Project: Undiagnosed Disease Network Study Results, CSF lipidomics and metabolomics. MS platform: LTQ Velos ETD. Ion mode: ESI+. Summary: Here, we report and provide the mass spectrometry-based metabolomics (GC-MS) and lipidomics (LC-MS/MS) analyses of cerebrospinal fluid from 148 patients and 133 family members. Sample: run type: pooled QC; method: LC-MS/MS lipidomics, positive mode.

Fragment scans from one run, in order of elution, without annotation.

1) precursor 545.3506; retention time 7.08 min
**over 33%** 485.3096 / 487.2884 / 527.2426 / 528.3574
**8 to 33%** 261.0462 / 317.1737 / 345.0905 / 355.2747 / 413.3146 / 415.3170 / 418.4467 / 457.1978 / 469.3365 / 486.3418 / 489.3364 / 499.4572 / 501.2349 / 503.3065 / 509.2762 / 510.3559 / 513.3544
**up to 8%** 181.0983 / 269.1982 / 339.1823 / 371.1997 / 397.3649 / 399.2970 / 431.2301 / 437.4891 / 441.3299 / 468.5151 / 470.9425 / 484.4565 / 515.5884 / 517.3262 / 536.1046

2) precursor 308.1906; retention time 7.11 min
**over 33%** 267.1326
**8 to 33%** 129.0885 / 171.1323 / 176.0788 / 218.0946 / 285.1191 / 290.2363 / 291.2148
**up to 8%** 102.0764 / 267.8056 / 272.2230 / 273.2455 / 289.2813

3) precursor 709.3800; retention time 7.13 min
**over 33%** 691.3445 / 709.3754
**8 to 33%** 481.1732 / 649.3870 / 651.0620 / 666.3323 / 677.4554 / 692.4723
**up to 8%** 183.8712 / 351.2323 / 363.2905 / 405.4472 / 409.2164 / 438.3659 / 445.4620 / 480.3518 / 490.4174 / 495.3325 / 507.2452 / 519.3123 / 576.6198 / 577.4897 / 594.5969 / 610.5192 / 621.4039 / 631.3042 / 635.3001 / 637.4582 / 647.5218 / 651.8945 / 653.1996 / 665.1891 / 667.4093 / 673.4078 / 680.2693 / 700.5533

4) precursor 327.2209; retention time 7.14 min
**over 33%** 267.1640 / 285.1745
**8 to 33%** 268.1676 / 286.1781

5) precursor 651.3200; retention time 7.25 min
**over 33%** 219.1443 / 595.2985
**up to 8%** 203.1075

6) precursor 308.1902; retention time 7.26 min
**over 33%** 171.1226 / 176.0823 / 218.1175 / 267.1250
**8 to 33%** 102.0693 / 129.0463 / 285.0746 / 290.2331 / 291.1764
**up to 8%** 143.1505 / 209.2181 / 273.2930 / 289.2144

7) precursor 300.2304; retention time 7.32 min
**over 33%** 300.2305
**8 to 33%** 254.2483

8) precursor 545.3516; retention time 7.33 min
**over 33%** 146.9823 / 486.2686 / 489.2178
**8 to 33%** 316.1953 / 339.2906 / 340.2940 / 485.2651
**up to 8%** 147.9854 / 357.1234

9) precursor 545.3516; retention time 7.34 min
**over 33%** 485.3078 / 486.2783 / 489.2154
**up to 8%** 487.2521 / 490.2723 / 527.3968

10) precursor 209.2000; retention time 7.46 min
**over 33%** 149.1160 / 167.0963 / 191.0943
**8 to 33%** 135.1803 / 152.1802 / 153.1794 / 163.1139 / 192.2133
**up to 8%** 113.1228 / 121.1522 / 123.1003 / 124.1569 / 125.1240 / 151.1208 / 165.1930 / 173.1205 / 181.1814 / 190.1848

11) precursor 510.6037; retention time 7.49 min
**over 33%** 163.1173 / 191.0902 / 192.0963 / 193.1024 / 210.1293
**8 to 33%** 162.1111 / 164.1235
**up to 8%** 133.0845 / 134.0907 / 209.1230

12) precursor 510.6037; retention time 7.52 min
**over 33%** 192.0971 / 210.0864
**8 to 33%** 163.1294 / 191.0954 / 193.0941 / 493.4512
**up to 8%** 162.1523 / 209.1666 / 211.1139
